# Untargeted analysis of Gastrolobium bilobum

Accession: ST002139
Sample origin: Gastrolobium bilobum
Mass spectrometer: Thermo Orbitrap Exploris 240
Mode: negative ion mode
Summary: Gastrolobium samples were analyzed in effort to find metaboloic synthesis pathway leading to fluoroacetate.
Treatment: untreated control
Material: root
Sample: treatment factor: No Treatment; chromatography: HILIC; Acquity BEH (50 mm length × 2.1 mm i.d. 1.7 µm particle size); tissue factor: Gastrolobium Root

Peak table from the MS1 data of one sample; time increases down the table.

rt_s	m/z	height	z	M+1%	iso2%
100	91.000	3.9e5	-	-	-
100	223.061	3.3e5	-	-	-
101	118.993	3.7e5	-	-	-
101	130.963	1.3e5	-	-	-
101	287.044	4.4e4	-	-	-
101	204.085	6.2e4	-	-	-
101	467.167	1.0e5	-	-	-
102	759.669	7.7e4	1	32	-
102	843.630	4.8e4	-	-	-
102	266.950	7.1e4	-	-	-
102	800.650	5.9e4	-	-	-
102	802.650	4.6e4	-	-	-
102	464.805	5.6e5	-	-	-
102	214.919	1.5e5	-	-	-
102	632.728	1.2e5	-	-	-
102	716.689	7.4e4	1	49	54
102	548.766	3.2e5	1	11	42
102	146.035	5.3e4	-	-	-
102	885.611	4.7e4	1	81	-
102	91.000	3.5e5	-	-	-
102	466.803	2.1e5	-	-	-
102	634.726	6.3e4	-	-	-
103	100.905	8.9e4	-	-	-
103	142.897	7.5e4	-	-	-
103	100.904	5.1e4	-	-	-
103	144.894	5.0e4	-	-	-
103	139.897	4.5e4	-	-	-
103	141.067	4.5e4	-	-	-
103	61.988	3.4e5	-	-	-
103	98.907	2.3e5	-	-	-
103	155.874	2.3e5	-	-	-
103	238.965	9.9e4	-	-	-
103	223.798	7.2e4	-	-	-
103	240.963	6.6e4	-	-	-
103	532.793	6.2e4	-	-	-
103	454.776	6.1e4	-	-	-
103	157.872	1.6e5	-	-	-
103	448.831	9.5e4	-	-	-
103	182.999	7.6e4	-	-	-
103	370.815	7.5e4	-	-	-
